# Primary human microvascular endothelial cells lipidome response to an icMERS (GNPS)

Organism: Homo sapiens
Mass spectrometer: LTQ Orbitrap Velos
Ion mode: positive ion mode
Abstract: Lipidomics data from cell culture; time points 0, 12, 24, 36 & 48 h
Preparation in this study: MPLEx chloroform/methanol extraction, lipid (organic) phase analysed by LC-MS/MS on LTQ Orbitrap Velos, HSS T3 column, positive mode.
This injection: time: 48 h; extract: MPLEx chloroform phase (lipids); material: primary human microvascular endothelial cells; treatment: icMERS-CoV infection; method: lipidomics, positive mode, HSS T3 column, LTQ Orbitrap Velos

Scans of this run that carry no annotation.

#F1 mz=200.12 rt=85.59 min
#1 '103.090','48.7'
#2 '136.974','17.9'
#3 '140.106','100.0'
#4 '154.082','90.8'
#5 '159.000','50.4'
#6 '160.075','33.5'
#7 '167.080','22.4'
#8 '171.208','38.1'
#9 '182.210','62.5'
#10 '183.079','59.5'

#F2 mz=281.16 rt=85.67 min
#1 '149.023','67.5'
#2 '150.026','100.0'
#3 '151.028','95.4'
#4 '258.055','19.8'
#5 '281.161','16.6'

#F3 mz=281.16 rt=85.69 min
#1 '149.001','7.7'
#2 '150.158','10.3'
#3 '151.166','15.1'
#4 '205.129','17.9'
#5 '206.104','44.4'
#6 '207.093','100.0'
#7 '235.244','5.5'
#8 '263.330','16.3'

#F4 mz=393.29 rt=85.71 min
#1 '113.125','16.2'
#2 '149.082','51.8'
#3 '150.022','43.2'
#4 '150.919','21.4'
#5 '169.019','9.0'
#6 '280.194','39.7'
#7 '281.214','71.8'
#8 '357.394','8.2'
#9 '375.435','57.0'
#10 '376.282','100.0'

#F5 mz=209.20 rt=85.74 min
#1 '149.076','100.0'
#2 '166.997','53.6'
#3 '182.189','10.3'
#4 '191.039','86.0'

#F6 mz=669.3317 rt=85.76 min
#1 '295.252','68.4'
#2 '340.011','30.3'
#3 '550.892','4.2'
#4 '552.783','19.8'
#5 '650.703','8.4'
#6 '652.189','100.0'

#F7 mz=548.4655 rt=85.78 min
#1 '306.360','35.0'
#2 '348.352','44.3'
#3 '422.408','22.2'
#4 '436.506','21.3'
#5 '463.023','32.3'
#6 '489.159','40.1'
#7 '490.392','28.2'
#8 '530.792','63.8'
#9 '531.633','100.0'
#10 '540.894','22.0'

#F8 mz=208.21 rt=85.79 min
#1 '207.195','0.7'
#2 '208.136','0.9'
#3 '208.169','25.0'
#4 '208.206','100.0'
#5 '208.237','0.6'

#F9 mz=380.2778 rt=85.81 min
#1 '107.992','30.8'
#2 '251.310','32.3'
#3 '282.122','28.5'
#4 '320.321','64.3'
#5 '321.282','100.0'
#6 '322.175','38.0'
#7 '338.085','58.8'
#8 '344.391','58.9'
#9 '362.436','78.3'
#10 '363.426','86.0'

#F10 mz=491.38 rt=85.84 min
#1 '205.254','10.9'
#2 '270.287','20.9'
#3 '362.203','15.4'
#4 '371.189','13.0'
#5 '379.060','28.8'
#6 '417.335','10.5'
#7 '435.259','21.0'
#8 '455.350','10.2'
#9 '473.458','100.0'
#10 '474.426','16.3'

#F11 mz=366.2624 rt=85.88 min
#1 '236.967','19.8'
#2 '245.265','21.3'
#3 '306.291','39.5'
#4 '307.052','35.4'
#5 '308.181','40.5'
#6 '309.076','100.0'
#7 '322.244','60.2'
#8 '340.053','31.7'
#9 '348.296','64.0'
#10 '349.311','91.4'

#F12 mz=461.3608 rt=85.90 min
#1 '85.117','38.5'
#2 '99.117','43.5'
#3 '141.113','72.9'
#4 '149.059','12.4'
#5 '289.144','100.0'
#6 '303.194','65.4'
#7 '307.190','39.7'
#8 '321.233','37.7'
#9 '443.474','5.9'

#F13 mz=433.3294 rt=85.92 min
#1 '85.083','37.3'
#2 '99.078','13.0'
#3 '127.082','78.8'
#4 '141.078','82.6'
#5 '149.021','24.3'
#6 '275.137','99.4'
#7 '289.105','100.0'
#8 '293.195','26.8'
#9 '307.090','25.9'
#10 '415.318','10.3'

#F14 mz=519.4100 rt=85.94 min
#1 '181.113','16.9'
#2 '301.370','19.7'
#3 '402.466','18.1'
#4 '461.373','33.4'
#5 '473.331','17.4'
#6 '477.132','31.2'
#7 '501.516','100.0'
#8 '502.540','23.4'
#9 '503.302','20.6'
#10 '513.837','27.1'

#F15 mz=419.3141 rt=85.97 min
#1 '85.067','28.9'
#2 '127.132','55.0'
#3 '149.119','17.5'
#4 '261.131','30.1'
#5 '275.224','100.0'
#6 '289.150','35.0'
#7 '293.163','35.5'
#8 '361.015','14.4'
#9 '401.282','27.2'
#10 '402.346','15.3'

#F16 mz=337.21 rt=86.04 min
#1 '113.013','19.2'
#2 '137.179','26.2'
#3 '159.013','19.3'
#4 '177.036','41.0'
#5 '209.104','17.3'
#6 '277.126','59.7'
#7 '279.111','44.5'
#8 '301.291','62.4'
#9 '309.983','17.7'
#10 '319.340','100.0'

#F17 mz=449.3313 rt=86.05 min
#1 '141.129','100.0'
#2 '142.164','64.2'
#3 '289.144','30.1'
#4 '290.142','86.5'
#5 '291.151','75.3'
#6 '308.248','25.3'
#7 '309.276','42.2'
#8 '431.438','20.5'
#9 '432.362','8.5'
#10 '433.174','6.0'

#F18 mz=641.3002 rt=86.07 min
#1 '267.264','44.6'
#2 '283.351','4.6'
#3 '340.105','27.7'
#4 '495.475','4.6'
#5 '524.609','6.3'
#6 '622.968','13.0'
#7 '624.155','100.0'

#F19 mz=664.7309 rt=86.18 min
#1 '352.421','21.8'
#2 '353.389','8.1'
#3 '552.345','13.5'
#4 '607.566','10.1'
#5 '608.432','100.0'
#6 '609.360','6.2'
#7 '646.783','65.0'
#8 '647.781','57.3'

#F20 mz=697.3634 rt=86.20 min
#1 '305.356','21.5'
#2 '311.299','25.0'
#3 '312.223','4.9'
#4 '323.271','100.0'
#5 '339.965','38.2'
#6 '566.685','4.9'
#7 '580.673','15.4'
#8 '599.540','6.4'
#9 '679.666','39.0'
#10 '680.414','57.6'

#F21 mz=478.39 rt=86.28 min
#1 '102.127','4.2'
#2 '167.993','6.0'
#3 '263.900','4.5'
#4 '304.903','25.2'
#5 '322.914','22.4'
#6 '360.837','27.4'
#7 '418.855','5.7'
#8 '419.851','100.0'

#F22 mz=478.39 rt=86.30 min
#1 '168.042','11.3'
#2 '295.030','13.1'
#3 '418.229','23.4'
#4 '419.234','12.9'
#5 '420.178','35.1'
#6 '421.122','8.1'
#7 '435.925','12.5'
#8 '436.975','16.5'
#9 '460.391','100.0'
#10 '461.435','46.3'

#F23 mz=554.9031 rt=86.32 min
#1 '297.309','9.5'
#2 '298.289','6.5'
#3 '470.413','5.0'
#4 '494.441','4.3'
#5 '536.753','29.5'
#6 '537.830','100.0'

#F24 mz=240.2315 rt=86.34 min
#1 '136.153','21.6'
#2 '142.081','12.9'
#3 '164.176','24.7'
#4 '168.179','13.6'
#5 '179.017','11.6'
#6 '180.202','84.5'
#7 '181.085','92.0'
#8 '182.053','100.0'
#9 '198.057','10.0'
#10 '223.225','85.7'

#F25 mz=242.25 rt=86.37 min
#1 '143.092','76.3'
#2 '160.191','6.6'
#3 '172.132','7.3'
#4 '182.023','100.0'
#5 '183.128','42.2'
#6 '200.125','16.2'
#7 '220.908','9.8'
#8 '224.267','18.9'
#9 '225.242','8.8'

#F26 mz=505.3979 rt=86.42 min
#1 '163.116','14.0'
#2 '281.230','16.8'
#3 '349.225','12.9'
#4 '417.168','18.0'
#5 '429.386','20.6'
#6 '447.373','43.7'
#7 '471.238','14.7'
#8 '487.567','100.0'
#9 '488.342','20.2'
#10 '496.720','35.7'

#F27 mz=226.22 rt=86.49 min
#1 '57.916','21.6'
#2 '127.115','9.3'
#3 '140.129','13.0'
#4 '164.164','11.6'
#5 '166.204','35.9'
#6 '180.130','64.3'
#7 '184.234','13.7'
#8 '185.079','11.8'
#9 '208.256','100.0'
#10 '209.149','43.3'

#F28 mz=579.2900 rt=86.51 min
#1 '301.095','100.0'
#2 '562.627','18.5'

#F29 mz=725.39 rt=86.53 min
#1 '333.259','32.0'
#2 '351.396','86.9'
#3 '365.336','30.4'
#4 '608.852','100.0'
#5 '627.697','43.7'
#6 '665.795','16.4'
#7 '666.591','61.0'
#8 '706.708','30.1'
#9 '707.743','40.2'
#10 '708.512','82.7'

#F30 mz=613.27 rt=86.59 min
#1 '239.280','21.1'
#2 '340.124','11.7'
#3 '356.233','7.5'
#4 '357.256','6.7'
#5 '358.198','9.5'
#6 '594.507','4.3'
#7 '596.250','100.0'

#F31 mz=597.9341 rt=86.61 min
#1 '287.311','24.2'
#2 '296.249','27.3'
#3 '525.297','27.0'
#4 '538.225','71.2'
#5 '539.224','50.2'
#6 '547.805','55.7'
#7 '551.368','25.7'
#8 '579.633','72.8'
#9 '580.854','82.0'
#10 '581.532','100.0'

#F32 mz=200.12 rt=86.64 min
#1 '59.008','8.6'
#2 '100.115','15.5'
#3 '103.080','48.1'
#4 '140.109','46.3'
#5 '154.145','43.9'
#6 '157.984','30.0'
#7 '159.027','27.0'
#8 '160.001','8.6'
#9 '182.145','100.0'
#10 '183.147','45.6'

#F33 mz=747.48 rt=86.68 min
#1 '301.124','20.3'
#2 '469.482','100.0'
#3 '606.719','8.4'
#4 '651.053','4.1'
#5 '729.782','7.2'
#6 '730.798','5.3'

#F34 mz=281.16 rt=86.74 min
#1 '149.023','71.6'
#2 '150.026','100.0'
#3 '151.028','91.7'
#4 '156.161','11.2'

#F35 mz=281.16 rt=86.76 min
#1 '149.070','10.9'
#2 '150.104','19.6'
#3 '151.051','16.2'
#4 '205.134','20.0'
#5 '206.097','53.2'
#6 '207.112','100.0'
#7 '245.262','4.1'
#8 '263.269','17.8'
#9 '264.334','7.8'

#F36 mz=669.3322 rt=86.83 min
#1 '283.325','6.6'
#2 '295.253','68.3'
#3 '311.357','5.1'
#4 '340.042','32.4'
#5 '552.715','19.4'
#6 '650.792','7.8'
#7 '652.128','100.0'

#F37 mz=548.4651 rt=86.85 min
#1 '264.757','19.1'
#2 '270.281','24.5'
#3 '326.260','19.9'
#4 '343.234','17.0'
#5 '475.410','17.6'
#6 '488.495','18.0'
#7 '490.399','65.6'
#8 '521.650','16.8'
#9 '530.376','64.1'
#10 '531.478','100.0'

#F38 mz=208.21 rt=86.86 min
#1 '100.111','100.0'

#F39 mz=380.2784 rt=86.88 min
#1 '209.129','25.2'
#2 '251.160','36.8'
#3 '261.268','22.6'
#4 '275.302','21.2'
#5 '319.963','46.4'
#6 '321.220','24.9'
#7 '325.242','19.7'
#8 '338.276','40.3'
#9 '362.392','100.0'
#10 '363.368','59.4'

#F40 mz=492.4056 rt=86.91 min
#1 '378.032','13.1'
#2 '432.515','23.6'
#3 '434.456','32.7'
#4 '436.101','12.2'
#5 '447.419','87.4'
#6 '474.503','64.1'
#7 '475.357','20.1'
#8 '476.261','13.7'
#9 '484.362','16.2'
#10 '492.398','100.0'

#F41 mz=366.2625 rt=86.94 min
#1 '116.845','11.4'
#2 '197.060','100.0'
#3 '366.260','30.8'

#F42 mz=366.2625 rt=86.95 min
#1 '197.134','19.3'
#2 '281.293','16.8'
#3 '309.141','49.6'
#4 '320.312','18.4'
#5 '321.666','39.6'
#6 '322.351','49.5'
#7 '324.957','19.1'
#8 '339.980','20.4'
#9 '348.246','90.4'
#10 '349.257','100.0'

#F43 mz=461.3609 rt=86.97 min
#1 '83.082','4.7'
#2 '99.134','37.1'
#3 '141.090','75.5'
#4 '149.101','11.9'
#5 '155.139','63.2'
#6 '289.111','100.0'
#7 '303.101','90.0'
#8 '307.292','42.8'
#9 '321.221','30.0'
#10 '443.373','4.6'

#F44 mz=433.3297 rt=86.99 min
#1 '85.083','51.6'
#2 '99.136','20.5'
#3 '127.072','61.3'
#4 '141.086','70.9'
#5 '149.027','22.2'
#6 '275.072','100.0'
#7 '289.112','90.0'
#8 '293.133','30.1'
#9 '307.259','26.3'
#10 '323.011','7.2'

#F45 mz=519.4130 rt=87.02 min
#1 '123.141','17.8'
#2 '297.186','23.3'
#3 '395.018','16.8'
#4 '423.266','24.0'
#5 '459.255','46.1'
#6 '461.270','76.1'
#7 '483.893','26.8'
#8 '501.445','100.0'
#9 '502.433','25.3'
#10 '519.407','89.3'

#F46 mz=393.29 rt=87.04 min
#1 '113.133','15.3'
#2 '149.068','52.1'
#3 '150.158','36.7'
#4 '151.008','22.6'
#5 '168.052','10.3'
#6 '263.142','10.6'
#7 '280.239','40.1'
#8 '281.130','59.8'
#9 '375.425','32.8'
#10 '376.358','100.0'

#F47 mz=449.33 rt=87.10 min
#1 '99.076','33.0'
#2 '141.052','100.0'
#3 '142.145','97.8'
#4 '289.190','31.0'
#5 '290.175','89.4'
#6 '291.205','96.6'
#7 '307.171','15.3'
#8 '308.207','52.9'
#9 '309.263','30.3'
#10 '431.429','22.0'

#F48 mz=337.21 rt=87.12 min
#1 '139.030','8.9'
#2 '179.192','22.8'
#3 '215.153','10.4'
#4 '263.317','36.5'
#5 '275.343','13.7'
#6 '277.335','31.4'
#7 '279.208','19.0'
#8 '295.248','17.9'
#9 '319.325','100.0'
#10 '320.249','32.6'

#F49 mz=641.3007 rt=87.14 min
#1 '267.287','46.6'
#2 '340.020','15.9'
#3 '524.632','4.3'
#4 '583.427','5.7'
#5 '622.967','9.4'
#6 '624.208','100.0'

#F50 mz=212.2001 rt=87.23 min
#1 '123.159','22.2'
#2 '138.141','11.0'
#3 '141.026','100.0'
#4 '150.118','24.6'
#5 '152.187','32.5'
#6 '166.216','39.7'
#7 '169.220','16.3'
#8 '184.172','8.9'
#9 '194.170','36.9'
#10 '195.064','32.7'

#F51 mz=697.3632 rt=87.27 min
#1 '323.349','100.0'
#2 '340.072','21.8'
#3 '552.638','4.4'
#4 '580.827','16.1'
#5 '609.422','6.6'
#6 '611.459','4.6'
#7 '636.692','4.5'
#8 '638.655','4.9'
#9 '679.652','40.7'
#10 '680.520','68.9'

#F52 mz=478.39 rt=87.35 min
#1 '102.127','4.3'
#2 '167.993','6.6'
#3 '304.903','22.7'
#4 '322.914','22.0'
#5 '360.838','26.2'
#6 '419.851','100.0'

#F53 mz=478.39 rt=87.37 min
#1 '168.058','23.3'
#2 '394.192','17.2'
#3 '418.236','18.8'
#4 '419.137','44.3'
#5 '420.047','39.8'
#6 '421.172','21.4'
#7 '436.918','49.2'
#8 '460.424','100.0'
#9 '461.275','83.3'
#10 '470.396','19.0'

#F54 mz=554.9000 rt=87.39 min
#1 '469.473','9.3'
#2 '470.374','8.0'
#3 '494.884','4.0'
#4 '536.621','20.7'
#5 '537.763','100.0'
#6 '538.479','6.4'

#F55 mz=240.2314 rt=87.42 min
#1 '86.122','17.4'
#2 '141.129','25.9'
#3 '164.132','30.4'
#4 '169.176','36.4'
#5 '180.130','40.9'
#6 '181.138','58.0'
#7 '182.065','100.0'
#8 '194.219','62.6'
#9 '207.208','13.5'
#10 '223.228','28.7'

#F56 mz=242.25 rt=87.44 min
#1 '86.099','7.8'
#2 '158.208','5.0'
#3 '181.962','72.5'
#4 '183.013','21.4'
#5 '184.140','100.0'
#6 '196.225','34.4'
#7 '200.131','5.9'
#8 '211.120','4.4'
#9 '224.162','16.9'
#10 '225.221','17.8'

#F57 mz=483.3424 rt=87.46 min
#1 '329.208','100.0'
#2 '343.240','61.1'
#3 '344.184','65.3'
#4 '399.155','34.9'
#5 '423.249','63.8'
#6 '424.081','39.9'
#7 '465.125','63.5'
#8 '465.953','55.5'
#9 '474.038','37.7'
#10 '475.168','56.0'

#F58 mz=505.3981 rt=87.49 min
#1 '269.125','31.3'
#2 '417.241','41.8'
#3 '420.807','86.4'
#4 '447.380','37.0'
#5 '469.534','61.3'
#6 '487.566','100.0'
#7 '488.299','64.3'
#8 '489.387','36.7'
#9 '496.877','60.0'
#10 '497.529','39.4'

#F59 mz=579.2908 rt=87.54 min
#1 '301.103','100.0'
#2 '562.612','14.5'

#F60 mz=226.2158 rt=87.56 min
#1 '57.989','22.9'
#2 '152.168','17.1'
#3 '155.087','16.5'
#4 '166.190','67.7'
#5 '169.137','57.8'
#6 '180.083','66.4'
#7 '184.098','19.5'
#8 '185.890','18.7'
#9 '208.148','100.0'
#10 '209.219','68.9'

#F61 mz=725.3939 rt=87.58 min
#1 '339.966','42.5'
#2 '351.383','99.5'
#3 '365.336','14.2'
#4 '608.725','100.0'
#5 '627.547','19.4'
#6 '666.506','61.9'
#7 '690.441','11.4'
#8 '706.880','28.0'
#9 '707.819','34.9'
#10 '708.506','70.6'

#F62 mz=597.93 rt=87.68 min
#1 '317.329','23.5'
#2 '327.396','26.2'
#3 '371.457','26.2'
#4 '469.277','21.1'
#5 '513.163','25.7'
#6 '537.915','100.0'
#7 '540.433','29.8'
#8 '579.885','59.7'
#9 '580.695','46.3'
#10 '581.599','89.7'

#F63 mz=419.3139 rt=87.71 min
#1 '141.107','23.3'
#2 '148.942','35.6'
#3 '261.099','46.2'
#4 '275.079','100.0'
#5 '289.116','33.0'
#6 '293.209','31.2'
#7 '360.328','8.3'
#8 '360.969','8.2'
#9 '401.362','17.0'
#10 '402.233','7.9'

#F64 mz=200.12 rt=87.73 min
#1 '104.105','8.5'
#2 '114.098','11.4'
#3 '140.030','71.2'
#4 '154.197','26.2'
#5 '159.097','24.2'
#6 '159.940','15.5'
#7 '172.053','7.0'
#8 '173.075','8.2'
#9 '182.051','35.0'
#10 '183.136','100.0'

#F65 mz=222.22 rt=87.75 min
#1 '128.007','10.1'
#2 '132.175','18.3'
#3 '149.162','16.6'
#4 '161.967','26.5'
#5 '162.929','32.7'
#6 '180.089','20.0'
#7 '182.047','58.8'
#8 '204.115','100.0'
#9 '205.144','14.8'
#10 '207.116','29.5'

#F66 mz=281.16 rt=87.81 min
#1 '149.023','69.4'
#2 '150.026','100.0'
#3 '151.028','92.8'
#4 '251.777','13.9'
#5 '273.191','13.4'

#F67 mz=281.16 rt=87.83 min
#1 '149.074','12.7'
#2 '150.112','15.5'
#3 '151.072','15.4'
#4 '205.075','33.1'
#5 '206.109','49.6'
#6 '207.057','100.0'
#7 '245.231','6.2'
#8 '246.293','4.1'
#9 '263.205','20.6'
#10 '264.218','8.4'

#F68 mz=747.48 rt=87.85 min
#1 '301.126','20.0'
#2 '469.288','100.0'
#3 '606.562','6.0'

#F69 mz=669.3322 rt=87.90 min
#1 '277.288','8.4'
#2 '283.164','6.7'
#3 '295.306','68.5'
#4 '311.323','5.1'
#5 '339.987','40.8'
#6 '436.107','4.4'
#7 '552.654','16.7'
#8 '650.749','6.1'
#9 '652.155','100.0'

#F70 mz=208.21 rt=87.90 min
#1 '207.195','0.6'
#2 '208.146','0.8'
#3 '208.169','22.1'
#4 '208.206','100.0'

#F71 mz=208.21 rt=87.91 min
#1 '68.016','25.5'
#2 '148.993','77.3'
#3 '150.127','8.7'
#4 '153.129','10.0'
#5 '166.145','20.0'
#6 '167.136','56.5'
#7 '180.198','60.9'
#8 '182.222','100.0'
#9 '190.213','14.9'
#10 '191.171','81.7'

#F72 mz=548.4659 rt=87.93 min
#1 '306.121','37.9'
#2 '377.924','39.8'
#3 '461.379','41.2'
#4 '490.389','89.2'
#5 '502.221','52.0'
#6 '504.361','41.9'
#7 '522.505','36.2'
#8 '530.645','100.0'
#9 '531.570','89.6'
#10 '532.398','38.3'

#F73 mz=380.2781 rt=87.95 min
#1 '108.003','19.3'
#2 '244.032','22.9'
#3 '279.150','18.5'
#4 '288.251','29.0'
#5 '317.375','25.9'
#6 '320.213','21.1'
#7 '321.109','28.2'
#8 '322.161','32.8'
#9 '362.318','100.0'
#10 '363.159','85.9'

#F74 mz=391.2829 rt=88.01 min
#1 '113.100','28.8'
#2 '149.013','100.0'
#3 '167.022','23.2'
#4 '261.213','13.8'
#5 '279.150','89.1'

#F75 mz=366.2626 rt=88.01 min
#1 '98.916','10.5'
#2 '164.011','11.1'
#3 '197.060','100.0'
#4 '202.843','11.3'
#5 '320.200','13.6'
#6 '321.296','14.9'

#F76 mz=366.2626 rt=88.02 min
#1 '177.087','12.4'
#2 '231.242','14.9'
#3 '254.264','17.6'
#4 '307.293','20.6'
#5 '308.147','77.1'
#6 '309.116','69.9'
#7 '319.268','15.0'
#8 '320.210','21.5'
#9 '340.051','20.2'
#10 '349.426','100.0'

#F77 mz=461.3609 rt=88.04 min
#1 '99.111','49.2'
#2 '113.151','8.6'
#3 '141.120','91.4'
#4 '149.068','12.2'
#5 '155.147','71.8'
#6 '289.108','100.0'
#7 '303.088','86.8'
#8 '307.170','53.4'
#9 '321.207','46.0'
#10 '443.282','5.4'

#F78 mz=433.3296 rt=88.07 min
#1 '85.116','48.2'
#2 '127.160','65.9'
#3 '141.119','91.0'
#4 '149.053','28.5'
#5 '275.132','96.8'
#6 '289.140','100.0'
#7 '293.141','32.9'
#8 '307.181','26.1'
#9 '321.015','9.6'
#10 '415.498','5.8'

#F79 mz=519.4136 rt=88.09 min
#1 '179.110','16.1'
#2 '338.296','15.8'
#3 '389.296','17.1'
#4 '434.225','21.5'
#5 '459.309','32.7'
#6 '460.813','41.5'
#7 '462.313','16.6'
#8 '501.596','100.0'
#9 '503.230','24.1'
#10 '510.964','18.6'

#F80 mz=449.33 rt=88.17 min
#1 '99.124','23.7'
#2 '141.077','78.9'
#3 '142.148','74.6'
#4 '289.240','24.2'
#5 '290.189','100.0'
#6 '291.256','81.2'
#7 '308.189','33.6'
#8 '309.259','58.9'
#9 '391.286','13.1'
#10 '431.403','20.2'

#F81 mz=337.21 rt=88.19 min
#1 '85.094','21.6'
#2 '132.952','21.2'
#3 '165.087','17.9'
#4 '217.235','37.9'
#5 '249.110','34.4'
#6 '254.816','19.8'
#7 '276.310','19.2'
#8 '277.205','17.5'
#9 '293.315','20.3'
#10 '319.373','100.0'

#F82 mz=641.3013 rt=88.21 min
#1 '267.327','61.4'
#2 '268.008','5.6'
#3 '339.892','18.6'
#4 '524.672','4.4'
#5 '581.305','4.2'
#6 '623.375','23.2'
#7 '624.212','100.0'

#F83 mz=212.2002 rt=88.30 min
#1 '57.970','11.0'
#2 '72.068','100.0'
#3 '108.113','5.0'
#4 '123.162','10.1'
#5 '138.091','6.7'
#6 '140.173','5.7'
#7 '154.190','7.8'
#8 '155.188','13.4'
#9 '170.065','13.5'
#10 '194.196','6.1'

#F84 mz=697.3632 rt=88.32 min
#1 '305.265','12.0'
#2 '311.347','15.1'
#3 '323.397','100.0'
#4 '340.017','31.7'
#5 '580.671','10.7'
#6 '639.002','9.1'
#7 '639.632','8.8'
#8 '678.728','18.2'
#9 '679.693','34.1'
#10 '680.435','76.7'

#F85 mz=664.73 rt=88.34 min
#1 '352.394','20.3'
#2 '353.430','5.7'
#3 '551.386','4.1'
#4 '552.337','12.8'
#5 '607.375','12.5'
#6 '608.400','100.0'
#7 '609.366','7.7'
#8 '629.633','4.1'
#9 '646.749','57.7'
#10 '647.749','47.0'

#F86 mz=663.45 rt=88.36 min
#1 '551.292','13.7'
#2 '607.412','100.0'
#3 '646.756','6.9'

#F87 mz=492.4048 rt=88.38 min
#1 '175.099','21.6'
#2 '270.319','35.5'
#3 '357.080','18.6'
#4 '406.901','17.8'
#5 '432.295','22.9'
#6 '433.325','21.8'
#7 '435.419','29.6'
#8 '447.386','100.0'
#9 '474.487','33.2'
#10 '475.464','66.1'

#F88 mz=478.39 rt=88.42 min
#1 '167.993','5.3'
#2 '263.901','4.5'
#3 '304.903','20.1'
#4 '322.914','21.6'
#5 '360.838','25.3'
#6 '418.855','4.3'
#7 '419.851','100.0'

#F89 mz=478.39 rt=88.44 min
#1 '383.197','25.8'
#2 '394.274','34.4'
#3 '402.473','21.3'
#4 '415.280','21.1'
#5 '419.284','53.0'
#6 '420.266','45.0'
#7 '421.124','22.4'
#8 '434.781','29.6'
#9 '460.255','100.0'
#10 '461.302','71.2'

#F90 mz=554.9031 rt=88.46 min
#1 '298.315','4.8'
#2 '470.440','16.8'
#3 '536.768','13.3'
#4 '537.839','100.0'
#5 '538.454','5.6'

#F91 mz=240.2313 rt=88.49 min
#1 '141.143','9.7'
#2 '155.188','17.2'
#3 '168.214','9.5'
#4 '180.211','51.8'
#5 '181.157','100.0'
#6 '182.085','97.0'
#7 '194.174','58.6'
#8 '207.216','12.3'
#9 '208.172','10.9'
#10 '222.281','37.2'

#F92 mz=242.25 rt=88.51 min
#1 '101.090','31.3'
#2 '143.161','24.4'
#3 '181.173','7.7'
#4 '182.068','56.7'
#5 '183.182','39.8'
#6 '184.146','100.0'
#7 '200.085','12.6'
#8 '208.181','9.0'
#9 '224.235','28.5'
#10 '225.156','25.5'

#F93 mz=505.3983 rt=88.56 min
#1 '371.337','24.3'
#2 '393.229','51.4'
#3 '420.160','73.6'
#4 '445.394','25.6'
#5 '470.345','40.5'
#6 '471.322','24.9'
#7 '478.168','26.9'
#8 '487.436','52.0'
#9 '488.381','50.8'
#10 '496.867','100.0'

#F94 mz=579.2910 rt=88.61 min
#1 '301.152','100.0'
#2 '562.731','10.9'

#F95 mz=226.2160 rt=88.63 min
#1 '141.182','38.2'
#2 '150.097','12.8'
#3 '155.112','15.6'
#4 '166.108','67.6'
#5 '167.139','33.1'
#6 '180.231','100.0'
#7 '185.067','22.5'
#8 '186.092','13.1'
#9 '208.131','87.8'
#10 '209.227','24.2'

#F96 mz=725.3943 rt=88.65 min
#1 '340.036','15.3'
#2 '351.344','90.1'
#3 '590.345','11.4'
#4 '608.687','100.0'
#5 '627.666','32.1'
#6 '665.167','12.3'
#7 '666.607','45.4'
#8 '707.159','37.5'
#9 '708.236','92.4'
#10 '717.544','6.9'

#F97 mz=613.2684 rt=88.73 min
#1 '239.288','34.4'
#2 '340.013','17.9'
#3 '357.076','4.9'
#4 '358.055','10.7'
#5 '497.583','5.5'
#6 '536.361','4.6'
#7 '555.512','6.8'
#8 '567.454','4.5'
#9 '594.728','10.3'
#10 '596.140','100.0'

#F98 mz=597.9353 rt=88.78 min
#1 '385.348','33.1'
#2 '455.174','28.5'
#3 '513.020','43.3'
#4 '537.919','37.6'
#5 '540.346','90.9'
#6 '556.243','28.3'
#7 '562.386','26.6'
#8 '579.571','28.9'
#9 '580.660','100.0'
#10 '581.527','92.1'

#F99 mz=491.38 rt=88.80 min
#1 '207.107','16.0'
#2 '322.075','15.2'
#3 '379.214','28.2'
#4 '431.446','30.3'
#5 '432.308','17.7'
#6 '435.300','46.3'
#7 '447.447','20.6'
#8 '473.452','100.0'
#9 '474.522','53.7'
#10 '482.961','58.5'

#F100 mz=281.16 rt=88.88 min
#1 '121.113','11.8'
#2 '126.847','14.2'
#3 '142.094','12.2'
#4 '142.960','12.0'
#5 '149.023','69.1'
#6 '150.026','93.6'
#7 '150.897','11.4'
#8 '151.028','100.0'
#9 '271.052','13.7'
#10 '281.162','17.9'
